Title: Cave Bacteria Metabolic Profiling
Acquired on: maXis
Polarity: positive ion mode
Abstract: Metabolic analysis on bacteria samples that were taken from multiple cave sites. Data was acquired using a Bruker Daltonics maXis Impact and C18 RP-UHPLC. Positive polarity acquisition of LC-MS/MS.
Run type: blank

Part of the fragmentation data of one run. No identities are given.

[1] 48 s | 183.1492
81.0727 69, 97.9685 1000, 98.9618 207, 99.9351 87, 100.9291 81, 105.0331 167, 105.0564 61, 110.0678 81, 113.9645 190, 113.9895 72,
114.9611 62, 115.0529 57, 116.9722 153, 117.0768 79, 117.9819 62, 118.9416 125, 125.9119 94, 126.8930 75, 128.9360 110, 130.9647 75,
130.9829 70, 131.9749 96, 133.9732 80, 135.0937 85, 136.9561 77, 137.1066 54, 138.9656 92, 139.9939 62, 141.9580 127, 142.9582 56,
152.0643 83, 153.0661 104, 155.1140 64, 158.0217 77, 159.9676 144, 165.0984 75

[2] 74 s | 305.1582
110.0702 71, 112.0062 73, 112.0795 88, 113.9624 79, 119.0732 67, 122.0722 66, 128.0673 70, 129.1012 135, 137.9686 65, 138.9873 68,
139.1139 68, 141.9927 66, 151.1251 75, 155.0108 65, 156.0799 70, 157.0782 71, 170.0606 77, 177.1232 88, 180.0694 74, 190.8804 78,
191.0428 95, 195.0863 80, 196.0593 87, 205.1127 86, 206.9474 79, 208.8534 65, 208.8821 82, 210.9615 80, 214.1261 66, 216.0402 81,
226.7776 67, 236.8452 66, 237.1644 79, 238.8388 79, 267.0989 66, 305.1566 1000

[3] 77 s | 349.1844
93.0726 37, 103.0696 37, 110.0695 47, 117.0752 33, 125.0084 32, 129.1001 53, 152.0723 37, 155.0900 36, 156.0775 40, 158.0724 42,
166.1710 38, 171.0727 35, 183.0236 32, 203.0993 32, 213.2486 37, 225.1192 33, 225.1699 36, 232.0585 35, 240.0323 33, 241.1123 38,
248.8458 35, 254.8711 32, 259.1285 33, 267.0876 37, 281.0544 50, 283.0803 40, 285.0899 130, 303.1883 36, 303.8567 38, 305.1089 34,
309.9123 33, 311.0681 42, 311.8716 50, 334.1977 36, 347.2079 34, 349.1847 1000

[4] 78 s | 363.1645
73.8990 98, 95.0622 108, 116.0857 87, 124.0856 86, 129.1001 140, 141.0643 86, 141.1021 89, 142.0718 95, 154.0841 89, 167.1230 101,
175.1290 95, 189.1053 87, 202.1231 95, 204.9277 98, 207.0618 93, 208.1530 95, 217.1306 122, 224.9850 85, 232.9557 85, 233.0831 85,
237.1032 101, 239.0908 85, 257.1675 86, 259.1125 140, 281.1177 86, 299.0888 176, 300.1413 143, 301.1342 85, 305.1591 200, 307.3560 89,
319.1307 160, 324.8509 87, 325.1281 95, 339.2277 128, 359.0714 87, 363.1611 1000

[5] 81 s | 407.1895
110.0723 109, 130.0659 52, 139.0857 52, 156.0811 87, 157.0981 56, 170.9401 55, 171.9865 63, 172.1017 57, 173.1162 73, 175.1184 54,
176.0825 53, 182.0911 61, 197.1276 83, 227.1459 55, 232.1119 52, 257.0558 82, 263.1082 76, 278.9455 53, 286.1459 56, 290.1579 55,
290.8796 52, 292.0232 58, 297.0586 59, 297.6790 54, 313.9426 62, 322.3704 65, 323.2259 73, 330.4037 63, 340.2462 52, 344.1956 58,
345.9754 62, 349.1888 273, 350.1860 61, 354.1987 52, 391.1926 82, 407.1909 1000

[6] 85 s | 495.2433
110.0720 36, 112.0795 26, 120.0818 27, 129.1027 28, 130.0501 32, 136.1152 25, 159.0788 23, 167.0889 25, 172.0976 28, 224.0291 27,
250.1773 21, 262.1163 21, 277.1690 24, 289.9043 25, 290.1954 30, 295.1297 22, 308.0292 28, 309.0802 21, 314.6582 22, 323.1742 21,
332.1624 23, 344.0779 24, 367.4024 23, 370.4301 23, 372.7023 24, 382.0782 22, 386.2548 21, 437.2371 238, 438.2424 24, 439.2384 26,
443.0022 23, 447.0950 22, 465.6729 22, 475.3961 24, 479.2461 68, 495.2426 1000

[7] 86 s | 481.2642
94.0649 30, 110.0706 44, 129.1012 45, 130.0849 54, 156.0795 54, 168.1605 32, 172.0976 151, 179.1825 36, 186.1160 32, 194.0848 38,
202.0866 32, 216.1352 47, 221.8803 36, 226.1303 33, 230.1210 30, 238.1607 35, 242.0819 31, 254.1029 62, 266.1211 38, 272.1542 47,
285.0780 66, 290.1583 34, 294.2733 37, 321.0801 42, 322.7100 40, 326.1603 32, 343.2674 31, 353.3169 32, 354.3227 32, 365.2075 33,
368.1498 31, 379.2317 31, 415.1466 39, 427.1601 42, 460.7489 34, 481.2633 1000

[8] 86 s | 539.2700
110.0705 33, 123.9684 20, 129.1020 26, 153.0571 21, 162.9126 18, 169.1026 18, 172.1020 25, 186.0536 18, 202.1064 16, 210.1152 17,
219.1263 22, 221.1052 18, 249.1002 22, 268.0923 18, 287.0246 16, 291.9489 16, 320.0267 18, 323.1994 16, 329.1800 17, 348.9328 17,
363.3674 17, 373.7548 17, 408.3782 16, 413.1078 16, 414.9400 18, 422.1830 18, 429.6534 21, 444.3332 18, 453.2021 17, 469.1327 17,
481.2647 156, 481.3471 30, 482.2724 43, 483.2826 21, 506.8682 17, 539.2693 1000

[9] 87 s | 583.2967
106.0516 20, 120.0841 18, 128.0900 18, 130.1047 17, 172.0928 19, 180.1017 17, 183.1369 17, 235.1091 21, 241.0871 17, 244.0095 19,
270.1096 19, 270.1815 17, 278.0602 21, 293.9052 17, 309.1469 18, 317.0702 18, 322.9172 19, 378.7172 18, 380.0026 18, 407.1620 21,
409.1700 17, 415.3411 25, 417.0606 18, 417.1945 28, 429.2086 21, 444.7447 18, 479.0398 17, 489.8816 23, 525.2907 120, 526.2854 49,
534.9076 18, 550.9423 18, 552.1934 21, 567.3037 19, 575.4526 19, 583.2979 1000

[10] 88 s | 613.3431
175.0739 36, 208.1131 42, 211.1033 35, 211.9995 36, 218.1211 41, 223.0692 38, 230.1130 48, 235.1168 54, 237.2657 35, 252.1368 36,
289.1332 59, 297.1754 42, 318.1022 36, 319.2128 49, 354.1169 36, 356.9993 38, 365.0175 41, 376.8161 37, 383.1671 38, 391.2072 35,
400.0495 37, 406.7207 35, 420.3429 37, 437.1768 40, 439.4323 38, 460.6976 47, 469.9898 37, 502.7191 46, 528.4081 42, 537.2914 38,
539.4500 40, 558.8159 35, 566.7922 42, 581.7879 36, 583.1456 38, 613.3447 1000

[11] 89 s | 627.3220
129.1011 46, 157.1118 39, 159.0889 40, 213.1219 42, 215.1369 44, 218.0683 53, 229.1127 69, 230.1158 47, 244.0280 41, 244.1336 56,
247.0900 51, 272.1912 50, 305.0780 45, 315.6606 46, 343.2322 42, 360.9767 49, 387.0719 40, 396.0360 40, 399.9739 39, 400.2006 41,
407.0616 42, 412.9986 47, 413.2411 40, 453.8964 40, 454.2649 40, 499.2486 43, 504.4230 40, 512.0007 47, 514.2026 54, 540.0088 44,
569.3191 72, 573.1324 40, 582.3347 42, 595.3244 40, 623.9462 40, 627.3221 1000

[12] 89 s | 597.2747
129.1040 98, 130.0547 86, 158.0975 97, 165.0507 83, 170.0682 94, 171.1093 80, 185.1087 87, 199.1079 80, 203.1023 80, 251.1184 97,
295.1879 80, 324.0862 94, 345.9648 81, 351.1903 89, 406.2438 87, 407.1779 86, 409.2101 81, 424.6617 92, 436.1466 83, 438.9075 83,
441.0548 96, 448.0624 80, 460.1602 86, 467.6785 81, 478.2394 88, 482.9807 89, 483.8592 86, 495.3831 88, 500.1996 81, 513.2700 117,
514.7437 104, 527.8234 96, 539.2673 207, 562.6071 88, 562.9811 82, 597.2764 1000

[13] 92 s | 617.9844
104.0554 194, 110.0702 514, 120.0819 380, 129.1035 343, 130.0542 315, 147.0765 298, 183.1508 241, 191.1279 201, 197.1336 198, 230.1176 238,
235.1196 203, 244.1283 1000, 244.1860 191, 247.1382 263, 266.1257 429, 271.0245 248, 278.1519 380, 296.1612 343, 315.1470 223, 315.2117 223,
339.2024 275, 341.1827 796, 342.1834 273, 363.1795 283, 387.4116 198, 395.0629 186, 395.2236 228, 407.9196 196, 433.7911 208, 444.2158 201,
468.2755 313, 508.2573 196, 538.9830 228, 540.0051 203, 558.2908 511, 567.7985 268

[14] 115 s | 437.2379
105.0199 109, 110.0722 108, 116.0790 98, 126.0527 101, 131.0036 99, 139.0549 108, 158.0793 146, 168.8333 106, 181.1054 94, 197.1192 163,
198.0792 120, 201.0953 115, 207.0155 96, 212.0865 104, 212.8564 94, 232.1064 111, 251.0545 121, 252.0224 115, 255.0863 94, 264.9779 128,
267.0268 98, 267.1080 123, 268.9859 101, 279.1275 99, 279.2205 101, 283.0935 194, 295.0434 94, 314.6820 108, 334.1134 98, 335.9753 99,
343.0342 101, 344.9550 98, 370.9572 96, 390.4451 120, 397.0243 109, 437.2376 1000

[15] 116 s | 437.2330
110.0742 152, 129.1015 107, 152.9974 71, 158.0519 90, 158.0904 71, 166.0757 101, 172.1008 67, 191.0202 98, 196.9559 70, 204.0601 83,
213.0941 66, 220.9101 65, 226.0956 66, 228.1469 67, 243.0715 71, 248.9077 99, 261.0061 84, 264.9291 72, 266.9324 87, 269.0508 79,
273.1058 70, 274.1449 82, 283.0364 68, 325.1700 87, 328.8617 72, 332.9985 68, 334.8256 73, 336.1983 65, 386.8004 66, 402.9075 67,
405.2130 68, 407.0879 81, 409.1882 70, 414.2299 77, 427.2280 76, 437.2358 1000

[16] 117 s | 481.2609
58.0662 64, 130.0814 72, 133.0889 68, 159.0932 66, 166.0936 83, 172.0986 81, 186.1126 68, 197.0843 65, 213.1521 67, 233.9967 67,
235.1099 79, 244.1617 84, 252.0916 67, 272.1114 80, 287.9333 72, 290.1773 77, 305.0385 71, 305.0871 92, 322.0340 68, 323.0425 66,
329.2223 71, 345.7008 65, 356.0181 62, 369.7518 65, 391.3959 106, 401.1936 84, 405.2491 76, 406.7150 70, 429.6679 81, 431.7224 74,
439.9014 71, 442.1389 65, 453.2297 77, 462.2115 66, 463.7042 68, 481.2650 1000

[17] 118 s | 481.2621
112.0728 84, 119.0836 65, 120.0814 57, 123.1194 67, 130.0973 66, 140.0670 59, 143.1158 63, 158.0569 59, 172.0972 129, 180.1409 70,
186.1260 72, 190.0544 67, 194.1097 65, 200.1406 57, 202.0095 59, 230.8874 69, 232.1426 75, 251.1658 57, 268.0833 57, 276.1562 57,
277.1316 58, 282.0909 57, 287.1614 60, 307.9408 57, 313.1321 67, 319.1902 66, 324.6684 70, 329.1358 66, 334.2657 83, 341.1662 67,
344.0471 66, 366.0269 57, 380.1674 62, 435.2444 58, 441.3536 70, 481.2618 1000

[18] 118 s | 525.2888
59.9181 75, 110.0744 61, 128.0827 56, 129.0632 68, 136.0706 117, 150.0574 81, 155.0945 68, 172.0941 68, 192.9648 58, 220.9861 60,
239.0809 54, 240.0917 60, 244.1605 63, 267.1338 60, 277.1217 57, 279.1406 59, 285.0760 55, 293.2091 54, 306.0253 56, 317.0558 56,
338.0196 58, 338.9485 58, 340.0986 56, 348.1705 55, 348.9981 55, 351.1453 66, 375.1302 56, 382.3799 69, 401.1977 56, 406.1700 55,
420.2270 70, 439.7848 66, 450.9728 55, 484.8766 67, 522.9050 63, 525.2885 1000

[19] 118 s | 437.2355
110.0742 99, 120.0814 79, 136.0753 142, 172.1033 88, 172.9806 90, 173.1035 76, 197.1011 84, 197.1414 99, 202.0236 108, 211.1341 88,
219.0136 76, 221.0984 78, 226.1547 75, 227.1033 78, 233.0278 99, 240.0839 74, 241.1353 74, 243.0374 83, 245.1524 88, 249.1430 87,
249.3062 100, 253.1563 76, 253.9920 79, 257.0774 115, 258.0441 74, 264.1726 88, 284.1479 83, 309.0860 76, 318.1611 80, 339.0656 84,
349.1801 83, 364.0102 78, 371.1139 76, 375.1187 84, 403.8138 91, 437.2372 1000

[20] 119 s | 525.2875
110.0721 80, 129.1028 89, 130.0497 92, 131.0035 93, 136.0428 82, 141.0993 80, 164.9326 82, 167.0224 93, 176.0003 89, 182.0804 80,
195.9669 92, 202.1847 110, 216.0321 80, 239.0133 96, 251.1742 95, 259.1821 133, 263.1398 87, 265.1039 86, 272.1349 82, 296.2537 135,
299.1857 83, 330.1031 90, 341.2177 102, 349.0948 80, 355.1149 82, 355.2048 83, 359.8957 93, 394.1379 100, 395.9712 99, 396.4183 86,
397.1389 85, 409.3090 100, 433.1362 89, 478.2289 115, 486.5721 92, 525.2896 1000

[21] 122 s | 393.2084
62.9751 83, 93.0455 104, 101.0691 85, 118.0836 93, 120.0574 93, 142.0643 83, 149.0280 88, 154.0146 104, 169.0517 88, 179.0301 96,
182.1099 104, 190.0572 101, 195.0108 85, 195.1087 98, 217.0705 108, 218.0812 93, 228.1410 93, 231.0627 87, 240.1425 114, 244.0923 100,
257.0807 85, 260.1655 104, 266.0337 95, 270.0888 90, 271.0861 124, 285.0863 159, 296.9379 85, 305.1150 85, 327.1446 87, 329.1792 87,
331.2019 88, 333.2027 90, 336.1583 100, 353.2108 91, 391.1889 165, 393.2093 1000

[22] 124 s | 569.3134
110.0722 106, 129.1107 90, 143.1207 87, 152.9901 77, 156.0715 81, 167.0846 97, 170.9553 74, 177.1070 84, 191.9528 81, 195.2497 90,
196.0616 76, 212.0856 93, 217.1116 77, 245.0840 84, 254.0967 80, 258.0091 77, 265.1105 86, 265.1849 97, 276.9134 74, 285.8292 91,
323.1982 76, 324.9874 77, 330.7969 119, 370.8231 96, 381.9837 77, 389.2190 96, 432.1481 99, 453.8396 77, 456.8045 89, 471.1825 81,
485.1044 79, 488.2926 81, 500.9271 101, 503.1362 87, 566.1846 104, 569.3145 1000

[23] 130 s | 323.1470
143.0518 98, 144.9793 84, 145.1038 88, 148.9311 91, 157.0142 100, 163.0897 84, 163.1100 170, 164.9200 84, 172.0070 89, 172.0983 95,
173.1299 107, 175.1102 118, 179.0143 88, 189.0420 88, 192.9098 118, 205.1294 130, 211.1402 100, 218.1792 116, 221.1489 104, 225.1606 105,
227.0436 84, 229.0519 91, 231.1687 118, 233.1191 88, 244.8229 88, 253.1630 95, 255.1023 89, 265.0686 93, 278.0228 102, 283.0836 96,
285.0704 88, 287.1593 95, 301.0697 95, 304.1473 86, 305.0423 120, 323.1450 1000

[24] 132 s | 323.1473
105.0016 68, 106.0778 63, 111.0798 91, 133.0777 75, 145.0990 63, 157.9971 56, 161.1358 69, 162.9907 57, 172.1022 110, 179.0063 54,
182.8458 67, 192.1871 49, 194.0966 56, 195.0582 55, 197.1286 56, 203.1017 71, 213.9716 52, 214.9001 55, 221.0218 64, 224.0196 62,
239.9856 64, 251.1251 518, 252.1221 94, 252.1866 53, 253.0238 55, 270.7036 68, 271.0602 67, 271.2107 76, 275.8098 62, 277.2114 59,
278.0162 48, 283.1505 57, 289.1774 71, 308.1331 54, 312.1343 55, 323.1475 1000

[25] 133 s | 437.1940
104.0891 66, 109.0984 71, 110.0640 72, 149.0744 74, 150.0541 72, 158.0869 68, 162.9959 68, 172.0990 89, 173.0567 104, 175.0472 68,
182.9857 68, 196.0618 72, 215.1130 96, 239.0536 70, 240.1552 72, 255.2009 81, 260.0954 74, 261.1094 76, 262.7662 85, 275.1600 71,
304.1024 83, 310.2409 86, 313.1879 74, 322.9342 76, 336.2755 87, 339.1357 67, 340.1615 72, 344.8889 93, 354.9769 72, 355.2428 78,
367.7942 76, 396.0746 76, 408.2927 85, 412.9855 83, 428.4458 74, 437.1927 1000

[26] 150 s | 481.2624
79.9636 69, 123.0426 58, 143.0283 52, 156.9497 63, 172.0999 56, 176.1353 54, 177.0493 60, 193.0814 62, 209.0315 58, 210.0184 60,
211.1463 65, 235.0172 60, 244.1644 67, 251.1968 62, 254.1040 117, 257.0304 64, 262.1322 52, 269.1919 51, 313.2210 81, 316.0771 61,
317.2090 56, 322.0100 62, 339.2496 55, 340.2070 58, 356.7363 59, 361.1536 59, 400.7968 59, 401.2188 62, 415.2797 70, 423.6950 53,
431.7196 79, 433.3236 54, 455.2181 51, 461.4270 62, 479.3611 54, 481.2655 1000

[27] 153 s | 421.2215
109.1026 71, 136.0664 99, 145.1039 97, 146.0488 73, 155.8086 88, 162.9934 75, 163.0746 81, 181.0950 66, 182.1263 70, 184.8956 109,
201.1096 68, 209.1111 74, 211.0710 68, 213.1207 79, 222.0486 82, 227.1247 71, 230.1153 82, 239.1367 66, 249.2376 68, 267.1571 70,
275.1404 66, 299.2642 81, 321.1507 79, 333.1444 71, 333.1698 71, 335.1210 88, 336.1225 73, 349.1882 71, 349.3034 73, 350.3407 67,
359.2820 68, 377.2322 73, 383.2207 70, 419.2016 81, 419.3225 70, 421.2210 1000

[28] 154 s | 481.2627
108.0814 61, 118.9754 70, 149.0235 51, 172.0966 49, 177.1047 46, 178.9639 67, 198.0738 43, 207.0988 53, 219.1847 60, 225.1376 45,
229.1032 60, 234.1980 56, 241.1420 42, 254.1083 92, 264.8941 59, 271.9546 48, 275.8101 54, 307.2233 46, 311.2993 45, 323.0486 48,
330.2120 47, 335.1180 47, 341.2159 59, 343.2261 53, 355.2017 54, 365.2180 44, 371.3176 60, 381.2193 43, 389.8135 58, 415.1173 50,
419.8327 51, 434.2547 43, 437.8369 43, 439.4147 47, 479.2823 55, 481.2617 1000

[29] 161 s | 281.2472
67.9258 95, 91.0507 85, 93.0713 76, 95.0910 76, 97.0628 157, 105.0678 87, 107.0893 94, 108.9820 84, 109.1066 83, 110.0721 73,
112.0833 70, 121.0286 99, 123.0798 74, 135.1148 77, 137.1370 80, 145.1012 72, 146.0918 73, 147.0183 83, 149.0227 1000, 149.0470 98,
149.1327 121, 150.0242 267, 155.0761 92, 156.0938 73, 161.0675 90, 186.1098 193, 191.1757 74, 193.1968 84, 203.8784 74, 209.1903 74,
210.0956 77, 211.1072 85, 223.8796 84, 225.1245 74, 237.1852 70, 281.2471 81

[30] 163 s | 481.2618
105.0219 40, 105.0708 62, 106.9826 46, 137.1371 62, 167.0815 43, 172.0975 115, 172.1582 60, 174.1382 48, 176.1138 49, 180.0503 57,
184.8888 47, 185.1159 43, 197.0928 47, 197.1291 50, 199.1100 46, 200.9853 50, 205.1606 41, 207.1385 61, 242.8795 43, 269.1195 58,
276.0309 55, 284.8018 49, 303.7659 41, 313.0760 48, 319.1371 46, 339.1317 45, 343.2245 73, 377.1952 59, 377.2625 50, 380.4274 41,
390.2565 47, 409.0196 56, 433.3060 54, 435.2654 79, 443.1505 64, 481.2618 1000

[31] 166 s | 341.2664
107.0443 98, 119.0816 104, 121.0987 82, 123.1152 100, 131.9039 77, 135.1159 120, 137.0953 70, 147.1149 70, 153.0959 134, 171.1218 129,
181.0868 100, 193.1611 73, 199.1298 125, 203.1782 107, 221.1489 102, 231.2110 138, 239.2410 186, 245.1433 100, 250.0666 95, 251.2405 102,
252.7235 91, 265.8977 98, 293.2435 79, 295.2587 143, 297.2225 75, 299.1963 88, 301.1476 75, 311.2885 79, 321.2893 88, 322.2735 77,
339.7398 98, 341.2661 1000

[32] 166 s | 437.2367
57.9043 66, 125.9479 53, 144.0783 53, 146.0631 49, 158.0396 63, 158.0821 53, 163.1557 55, 169.9769 53, 172.0957 69, 178.0528 95,
182.8996 79, 184.8943 72, 193.1086 56, 199.0316 60, 203.1754 57, 219.9827 53, 237.0048 57, 249.1809 50, 258.1465 74, 261.1317 67,
271.1485 50, 277.8107 63, 280.1348 53, 303.2500 53, 328.9847 53, 332.2666 54, 337.1653 60, 347.2220 68, 350.0428 50, 352.1659 52,
371.2407 53, 375.3732 53, 387.1998 53, 391.2116 53, 391.3728 60, 437.2355 1000

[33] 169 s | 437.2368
119.0903 62, 123.1130 52, 139.0762 76, 156.8897 70, 168.0647 50, 173.9968 70, 177.0120 58, 182.0887 53, 194.1211 65, 198.9953 73,
199.1551 50, 216.1054 64, 242.2808 72, 244.1392 49, 251.0831 78, 259.0737 65, 264.8649 54, 284.8155 50, 294.0952 59, 299.9155 52,
300.7837 53, 307.1779 50, 308.2240 50, 329.2806 62, 346.3153 65, 349.2773 52, 369.0457 58, 391.2826 54, 401.8715 73, 408.1843 62,
411.2825 71, 421.3735 52, 434.2877 65, 435.1995 50, 435.2990 87, 437.2375 1000

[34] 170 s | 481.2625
124.8305 81, 130.0907 122, 158.0822 75, 171.9628 91, 172.0964 200, 173.1012 83, 176.0691 81, 177.0940 84, 180.0531 91, 184.8836 75,
185.1189 91, 185.8905 84, 187.1093 83, 197.1265 96, 240.8842 76, 245.1435 112, 254.0986 102, 256.2594 97, 268.7971 76, 321.2360 94,
344.2247 89, 344.2690 78, 349.2624 76, 355.0518 78, 388.2842 94, 389.2209 80, 415.2670 78, 422.3575 88, 434.2794 104, 445.7879 84,
461.4145 88, 462.2637 93, 468.8129 81, 479.2435 106, 479.4279 101, 481.2604 1000

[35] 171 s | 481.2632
143.8781 78, 145.0632 55, 151.1177 85, 167.1023 59, 172.0991 96, 191.0949 55, 198.0739 55, 202.9603 58, 207.1131 55, 226.1612 61,
249.1028 55, 273.1755 63, 284.8157 59, 287.8126 66, 292.0265 61, 303.1639 64, 315.2751 65, 329.2592 61, 333.8196 82, 334.0994 56,
339.1982 56, 343.2151 64, 345.1992 55, 383.9099 54, 386.3011 66, 396.2845 57, 396.9298 61, 422.3537 85, 461.2687 63, 461.4224 57,
465.4320 56, 474.0918 69, 479.1867 62, 479.2579 70, 479.4426 74, 481.2639 1000

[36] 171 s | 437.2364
117.0708 52, 135.0064 46, 139.1161 68, 155.0849 43, 155.1122 48, 158.9332 45, 182.0432 42, 184.8879 88, 186.1156 65, 196.0536 52,
197.1099 51, 199.2338 47, 208.0869 72, 221.1935 54, 237.1459 48, 237.1765 51, 267.1150 43, 268.2565 44, 270.9427 58, 289.2003 48,
290.1340 90, 295.2215 49, 298.3514 46, 298.8186 43, 303.2331 56, 309.1881 44, 321.8279 59, 322.1597 47, 325.1816 53, 390.3083 52,
396.1975 48, 400.1203 53, 405.6823 59, 435.2661 52, 435.4155 44, 437.2367 1000

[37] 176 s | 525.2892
101.0594 73, 109.1006 89, 156.0271 73, 170.9998 98, 172.0982 92, 176.1141 87, 180.0720 143, 184.1709 81, 184.8856 83, 190.9081 76,
217.0810 83, 235.8010 94, 278.1857 67, 298.1147 86, 307.2305 68, 332.9922 81, 342.3577 76, 367.8045 86, 377.2633 70, 423.8954 73,
426.4448 89, 433.2573 92, 441.8059 127, 444.9451 89, 451.3540 83, 454.2642 68, 457.8215 71, 477.8389 84, 478.2213 86, 481.2909 100,
507.4179 76, 522.4519 71, 522.6067 130, 523.4565 184, 523.5793 78, 525.2888 1000

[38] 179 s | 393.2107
123.0425 54, 129.0724 79, 140.1848 60, 149.0222 57, 160.1005 71, 167.9745 68, 171.1167 54, 172.0958 58, 184.8895 175, 185.1378 79,
186.1318 90, 195.1083 71, 198.1270 71, 199.0401 61, 216.9801 64, 218.0854 66, 226.8491 57, 227.0737 65, 251.0800 83, 255.0612 57,
271.2436 72, 283.2276 83, 303.2329 68, 307.2093 65, 320.2215 64, 321.1399 55, 329.2121 54, 337.0013 65, 346.2709 57, 347.3000 64,
355.2279 66, 361.1418 69, 375.2310 55, 391.1804 72, 391.2817 72, 393.2083 1000

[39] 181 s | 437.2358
101.0592 69, 109.1004 115, 119.0881 63, 135.1171 82, 162.9982 59, 168.0413 79, 169.1641 66, 172.0959 77, 182.8887 80, 184.8894 134,
192.0713 94, 207.0327 100, 208.0579 72, 222.1520 63, 226.0711 80, 228.2012 69, 231.0960 69, 231.1655 77, 246.9798 63, 249.1432 62,
294.1427 73, 297.1813 77, 313.7623 76, 317.1764 93, 318.8531 60, 333.1548 86, 337.2199 60, 348.8016 60, 357.2385 62, 393.2073 72,
394.1342 62, 394.1855 62, 394.2131 69, 397.3808 94, 435.3111 79, 437.2360 1000

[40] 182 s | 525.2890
105.0709 107, 131.0855 99, 151.9886 103, 157.0664 86, 162.9982 107, 184.8894 247, 208.9161 101, 249.1086 91, 251.0387 107, 252.8719 89,
266.8644 107, 266.9651 84, 284.2921 88, 288.1089 101, 296.1952 86, 325.8015 84, 331.2021 93, 344.7925 95, 346.7906 91, 379.1374 80,
389.7973 86, 399.8135 119, 418.7087 105, 441.3121 146, 441.8301 103, 443.3941 109, 447.0978 107, 450.7410 93, 461.8231 93, 505.3503 88,
522.3464 121, 522.5866 171, 522.7735 89, 523.2791 111, 523.4236 86, 525.2860 1000
